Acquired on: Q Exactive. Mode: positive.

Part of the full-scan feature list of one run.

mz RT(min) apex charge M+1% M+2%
455.179 3.01 5.4e4 - - -
189.039 3.01 4.3e4 - - -
198.076 3.04 4.4e5 - - -
234.097 3.04 4.3e5 - - -
146.981 3.04 4.2e5 - - -
184.108 3.04 3.2e5 - - -
474.090 3.04 2.8e5 - - -
223.092 3.04 2.4e5 - - -
218.066 3.04 2.2e5 - - -
216.050 3.04 1.6e5 - - -
169.097 3.04 9.8e4 - - -
156.029 3.04 8.6e4 - - -
200.056 3.04 8.4e4 - - -
174.040 3.04 6.9e4 - - -
230.102 3.04 6.2e4 - - -
164.067 3.04 6.2e4 - - -
239.175 3.04 5.7e4 - - -
180.087 3.04 5.6e4 - - -
167.093 3.04 5.6e4 - - -
514.083 3.04 4.3e4 - - -
306.082 3.06 8.1e4 - - -
227.066 3.06 5.7e4 - - -
800.613 3.06 5.0e4 - - -
711.187 3.09 1.1e5 - - -
246.061 3.11 1.6e5 - - -
567.134 3.11 1.2e5 - - -
170.093 3.11 6.1e4 - - -
368.118 3.11 4.7e4 - - -
380.134 3.14 2.9e5 - - -
386.086 3.14 2.3e5 - - -
412.126 3.14 1.7e5 - - -
187.108 3.14 1.4e5 - - -
350.037 3.14 1.0e5 - - -
186.040 3.14 8.3e4 - - -
627.171 3.14 7.6e4 - - -
177.057 3.14 6.7e4 - - -
233.915 3.14 5.7e4 - - -
285.071 3.14 5.1e4 - - -
435.054 3.16 3.6e5 - - -
364.104 3.16 3.5e5 - - -
271.064 3.16 3.0e5 - - -
277.015 3.16 2.9e5 - - -
483.167 3.16 2.8e5 - - -
255.034 3.16 2.7e5 - - -
133.050 3.16 2.7e5 - - -
294.099 3.16 2.1e5 - - -
345.097 3.16 1.8e5 - - -
326.105 3.16 1.6e5 - - -
454.099 3.16 1.5e5 - - -
434.058 3.16 1.4e5 - - -
347.054 3.16 1.3e5 - - -
398.146 3.16 1.3e5 - - -
628.169 3.16 1.3e5 - - -
588.138 3.16 1.2e5 - - -
421.161 3.16 8.8e4 - - -
276.076 3.16 8.7e4 - - -
276.019 3.16 8.5e4 - - -
254.037 3.16 7.5e4 - - -
540.154 3.16 7.4e4 - - -
159.046 3.16 6.9e4 - - -
446.157 3.16 6.5e4 - - -
207.018 3.16 5.0e4 - - -
277.072 3.19 4.2e5 1 18 -
422.157 3.19 3.7e5 1 12 -
342.134 3.19 2.1e5 - - -
330.084 3.19 2.0e5 - - -
366.155 3.19 1.5e5 - - -
188.075 3.19 1.4e5 - - -
249.077 3.19 1.4e5 - - -
240.087 3.19 1.1e5 - - -
363.108 3.19 9.2e4 - - -
352.121 3.19 8.8e4 - - -
129.035 3.19 8.7e4 - - -
141.036 3.19 7.2e4 - - -
593.093 3.19 6.9e4 - - -
417.081 3.19 6.9e4 - - -
311.073 3.21 4.3e5 1 14 -
423.142 3.21 2.2e5 - - -
149.071 3.21 1.7e5 - - -
186.089 3.21 1.1e5 - - -
231.067 3.21 1.0e5 - - -
858.598 3.21 6.9e4 - - -
562.427 3.21 6.4e4 - - -
404.101 3.21 5.8e4 - - -
353.062 3.21 5.8e4 - - -
477.091 3.21 5.0e4 - - -
275.087 3.24 3.6e5 - - -
201.057 3.24 8.5e4 - - -
237.023 3.24 6.8e4 - - -
185.099 3.24 6.8e4 - - -
365.110 3.24 6.2e4 - - -
409.126 3.26 1.8e5 - - -
207.074 3.26 1.7e5 - - -
222.097 3.26 1.4e5 - - -
318.087 3.26 1.3e5 - - -
185.101 3.26 1.0e5 - - -
381.057 3.26 5.6e4 - - -
164.092 3.26 5.3e4 - - -
458.094 3.29 3.1e5 - - -
245.077 3.29 2.5e5 - - -
415.065 3.29 1.9e5 - - -
358.079 3.29 1.8e5 - - -
457.097 3.29 1.5e5 - - -
512.159 3.29 1.5e5 - - -
189.087 3.29 1.3e5 - - -
137.071 3.29 1.3e5 - - -
185.084 3.29 9.8e4 - - -
333.140 3.29 8.2e4 - - -
506.172 3.29 7.4e4 - - -
462.053 3.29 6.9e4 - - -
657.179 3.29 6.8e4 - - -
408.130 3.29 6.5e4 - - -
213.123 3.29 5.7e4 - - -
163.133 3.29 5.4e4 - - -
463.049 3.31 1.5e5 - - -
486.089 3.31 8.8e4 - - -
152.071 3.34 2.6e5 - - -
273.071 3.34 1.4e5 - - -
271.045 3.34 1.4e5 - - -
260.076 3.34 9.6e4 - - -
862.625 3.34 6.0e4 - - -
95.060 3.36 4.7e5 - - -
202.071 3.36 4.0e5 - - -
523.206 3.36 1.6e5 - - -
170.064 3.36 1.6e5 - - -
371.125 3.36 1.4e5 - - -
146.118 3.36 1.4e5 - - -
178.071 3.36 1.3e5 - - -
243.097 3.36 1.1e5 - - -
271.109 3.36 1.1e5 - - -
259.062 3.36 8.6e4 - - -
509.190 3.36 8.6e4 - - -
295.053 3.36 6.9e4 - - -
118.050 3.36 6.8e4 - - -
121.040 3.36 5.7e4 - - -
128.071 3.36 5.5e4 - - -
161.045 3.36 5.2e4 - - -
157.170 3.39 2.4e5 - - -
156.077 3.41 8.7e4 - - -
114.068 3.41 7.5e4 - - -
359.108 3.41 5.4e4 - - -
123.092 3.41 5.2e4 - - -
395.146 3.44 4.1e5 - - -
219.098 3.44 4.0e5 - - -
271.074 3.44 3.5e5 - - -
214.071 3.44 3.2e5 - - -
101.071 3.44 2.2e5 - - -
168.066 3.44 1.9e5 - - -
340.104 3.44 1.8e5 - - -
461.358 3.44 1.4e5 - - -
465.152 3.44 1.3e5 - - -
142.050 3.44 1.2e5 - - -
131.034 3.44 1.2e5 - - -
284.295 3.44 1.1e5 - - -
394.150 3.44 9.8e4 - - -
288.076 3.44 9.5e4 - - -
426.105 3.44 9.2e4 - - -
300.055 3.44 9.2e4 - - -
262.092 3.44 8.5e4 - - -
268.129 3.44 8.3e4 - - -
368.099 3.44 7.1e4 - - -
393.159 3.44 7.0e4 - - -
270.315 3.44 7.0e4 - - -
176.092 3.44 6.8e4 - - -
111.055 3.44 6.6e4 - - -
360.109 3.44 6.4e4 - - -
150.055 3.44 6.1e4 - - -
183.113 3.44 6.0e4 - - -
754.569 3.44 5.6e4 - - -
627.172 3.44 4.8e4 - - -
289.072 3.46 4.5e5 - - -
153.066 3.46 6.5e4 - - -
156.066 3.46 5.5e4 - - -
99.055 3.46 4.9e4 - - -
174.076 3.51 1.5e5 - - -
150.113 3.51 1.0e5 - - -
272.076 3.51 7.3e4 - - -
231.097 3.54 4.0e5 - - -
186.076 3.54 2.5e5 - - -
215.066 3.54 1.2e5 - - -
197.056 3.54 9.8e4 - - -
231.124 3.54 6.1e4 - - -
137.035 3.54 5.8e4 - - -
343.063 3.56 1.4e5 - - -
234.133 3.56 6.9e4 - - -
415.211 3.56 6.9e4 - - -
217.107 3.56 5.5e4 - - -
375.120 3.59 5.4e4 - - -
313.175 3.59 5.1e4 - - -
375.103 3.61 6.2e4 - - -
773.587 3.61 5.5e4 - - -
284.294 3.61 5.0e4 - - -
150.076 3.64 1.9e5 - - -
686.192 3.64 7.1e4 - - -
250.092 3.64 6.9e4 - - -
142.086 3.64 4.6e4 - - -
289.103 3.67 2.7e5 - - -
155.045 3.67 2.2e5 - - -
180.076 3.69 1.8e5 - - -
230.066 3.69 1.2e5 - - -
488.178 3.69 9.6e4 - - -
126.055 3.69 8.2e4 - - -
90.091 3.69 6.5e4 - - -
531.053 3.69 6.5e4 - - -
207.018 3.69 4.8e4 - - -
337.128 3.72 1.6e5 - - -
249.071 3.72 1.5e5 - - -
217.064 3.72 1.5e5 - - -
74.060 3.72 9.8e4 - - -
442.099 3.72 8.3e4 - - -
646.180 3.72 6.2e4 - - -
543.185 3.72 5.8e4 - - -
366.120 3.74 2.7e5 - - -
344.117 3.74 1.5e5 - - -
392.130 3.74 9.5e4 - - -
394.114 3.74 7.1e4 - - -
164.067 3.74 6.4e4 - - -
249.108 3.74 5.1e4 - - -
215.103 3.77 4.1e5 1 12 -
252.107 3.77 2.3e5 - - -
213.087 3.77 1.2e5 - - -
393.131 3.77 8.4e4 - - -
226.118 3.77 8.3e4 - - -
672.177 3.77 7.1e4 - - -
508.075 3.77 6.0e4 - - -
600.241 3.77 5.5e4 - - -
273.060 3.77 5.5e4 - - -
383.217 3.77 4.3e4 - - -
632.183 3.79 1.7e5 1 30 -
125.090 3.79 5.7e4 - - -
75.055 3.79 5.5e4 - - -
99.055 3.79 5.4e4 - - -
496.127 3.79 5.0e4 - - -
144.066 3.82 1.3e5 - - -
88.039 3.82 1.0e5 - - -
200.092 3.82 9.9e4 - - -
572.162 3.82 6.7e4 - - -
664.209 3.82 6.6e4 - - -
750.540 3.82 4.9e4 - - -
156.077 3.82 4.8e4 - - -
537.166 3.82 4.7e4 - - -
230.175 3.82 4.4e4 - - -
439.108 3.84 2.9e5 - - -
356.135 3.84 2.4e5 - - -
181.084 3.84 2.2e5 - - -
650.194 3.84 1.3e5 - - -
206.083 3.84 1.2e5 - - -
544.168 3.84 8.2e4 - - -
433.331 3.84 6.6e4 - - -
180.097 3.86 1.8e5 - - -
388.073 3.86 1.3e5 - - -
368.135 3.86 9.3e4 - - -
477.044 3.86 7.2e4 - - -
437.108 3.89 4.4e5 - - -
220.082 3.89 2.8e5 - - -
72.044 3.89 2.5e5 - - -
139.087 3.89 1.6e5 - - -
112.039 3.89 8.5e4 - - -
409.052 3.89 7.8e4 - - -
520.188 3.89 6.5e4 - - -
767.539 3.89 5.1e4 - - -
284.060 3.91 1.8e5 - - -
792.588 3.91 6.7e4 - - -
337.101 3.91 5.6e4 - - -
754.568 3.94 6.2e4 - - -
205.086 3.94 5.2e4 - - -
386.074 3.96 2.4e5 - - -
509.071 3.96 1.6e5 - - -
143.087 3.96 1.1e5 - - -
781.554 3.96 5.4e4 - - -
481.195 3.99 2.0e5 - - -
144.079 3.99 1.6e5 - - -
180.067 3.99 1.1e5 - - -
421.078 3.99 8.8e4 - - -
586.225 3.99 7.8e4 - - -
473.264 3.99 7.3e4 - - -
590.173 3.99 6.4e4 - - -
505.168 4.01 4.6e5 - - -
587.222 4.01 2.9e5 - - -
287.087 4.01 2.4e5 - - -
384.119 4.01 1.8e5 - - -
180.151 4.01 1.5e5 - - -
504.172 4.01 1.3e5 - - -
286.079 4.01 1.0e5 - - -
187.041 4.01 8.9e4 - - -
301.120 4.01 8.4e4 - - -
310.113 4.01 7.2e4 - - -
860.611 4.01 6.8e4 - - -
377.262 4.01 5.9e4 - - -
87.511 4.01 4.8e4 - - -
420.094 4.04 1.5e5 - - -
180.024 4.04 1.4e5 - - -
214.119 4.04 9.2e4 - - -
114.055 4.04 5.8e4 - - -
542.153 4.04 5.7e4 - - -
820.620 4.04 5.2e4 - - -
515.079 4.06 1.8e5 - - -
403.044 4.06 1.2e5 - - -
462.074 4.06 8.0e4 - - -
674.174 4.06 6.0e4 - - -
492.100 4.09 3.1e5 - - -
336.109 4.09 2.1e5 - - -
502.084 4.09 1.0e5 - - -
242.100 4.09 9.3e4 - - -
514.083 4.09 7.5e4 - - -
409.126 4.09 7.4e4 - - -
497.142 4.09 7.2e4 - - -
588.157 4.09 6.7e4 - - -
771.606 4.09 6.1e4 - - -
187.108 4.09 6.0e4 - - -
167.045 4.11 2.7e5 - - -
137.035 4.11 1.9e5 - - -
458.119 4.11 1.7e5 - - -
618.167 4.11 1.3e5 - - -
460.074 4.11 1.0e5 - - -
506.171 4.11 9.7e4 - - -
415.115 4.11 6.5e4 - - -
461.070 4.14 4.3e5 - - -
203.055 4.14 2.3e5 - - -
494.100 4.14 2.0e5 - - -
569.210 4.14 1.4e5 - - -
233.046 4.14 1.1e5 - - -
143.034 4.14 1.1e5 - - -
143.154 4.14 1.1e5 - - -
132.066 4.14 9.5e4 - - -
588.224 4.14 9.2e4 - - -
280.102 4.14 9.2e4 - - -
213.160 4.14 6.9e4 - - -
200.103 4.14 6.5e4 - - -
321.081 4.14 6.0e4 - - -
433.331 4.14 5.5e4 - - -
254.087 4.14 5.4e4 - - -
427.108 4.16 3.7e5 - - -
403.065 4.16 1.7e5 - - -
530.079 4.16 1.5e5 - - -
632.147 4.16 1.5e5 - - -
422.022 4.16 1.4e5 - - -
343.048 4.16 1.2e5 - - -
430.063 4.16 1.0e5 - - -
447.105 4.16 1.0e5 - - -
453.103 4.16 9.6e4 - - -
700.153 4.16 9.3e4 - - -
723.119 4.16 9.1e4 - - -
218.102 4.16 8.6e4 - - -
235.092 4.16 6.0e4 - - -
180.102 4.16 5.8e4 - - -
431.060 4.19 3.8e5 - - -
450.140 4.19 2.0e5 - - -
310.094 4.19 7.3e4 - - -
608.057 4.19 6.4e4 - - -
160.097 4.19 5.8e4 - - -
486.126 4.21 2.9e5 - - -
180.022 4.21 1.2e5 - - -
487.100 4.21 8.9e4 - - -
485.129 4.21 8.9e4 - - -
306.081 4.21 8.8e4 - - -
586.142 4.21 8.6e4 - - -
137.046 4.21 8.6e4 - - -
172.061 4.21 8.1e4 - - -
794.567 4.21 4.8e4 - - -
311.037 4.24 3.8e5 - - -
447.034 4.24 1.3e5 - - -
184.097 4.24 6.9e4 - - -
705.109 4.24 6.0e4 - - -
317.097 4.24 5.8e4 - - -
510.125 4.26 1.9e5 - - -
574.069 4.26 1.3e5 - - -
218.139 4.26 1.2e5 - - -
246.061 4.26 8.9e4 - - -
490.028 4.26 8.8e4 - - -
491.024 4.29 3.6e5 1 23 -
241.154 4.29 3.4e5 - - -
454.100 4.29 2.8e5 - - -
474.054 4.29 2.3e5 - - -
347.078 4.29 2.3e5 - - -
412.089 4.29 2.1e5 - - -
467.132 4.29 2.0e5 1 37 -
261.000 4.29 1.9e5 - - -
84.508 4.29 1.8e5 - - -
261.108 4.29 1.7e5 - - -
556.131 4.29 1.6e5 - - -
301.103 4.29 1.3e5 - - -
193.083 4.29 1.3e5 - - -
191.066 4.29 1.0e5 - - -
352.063 4.29 1.0e5 - - -
508.195 4.29 9.7e4 - - -
484.110 4.29 8.3e4 - - -
466.135 4.29 7.9e4 - - -
568.131 4.29 7.5e4 - - -
160.061 4.29 7.1e4 - - -
183.076 4.31 1.9e5 - - -
512.142 4.31 1.4e5 - - -
189.039 4.31 1.2e5 - - -
745.556 4.31 1.0e5 - - -
569.175 4.31 9.0e4 - - -
248.076 4.31 9.0e4 - - -
128.034 4.31 8.3e4 - - -
227.103 4.31 8.0e4 - - -
339.151 4.31 6.4e4 - - -
180.080 4.34 2.0e5 - - -
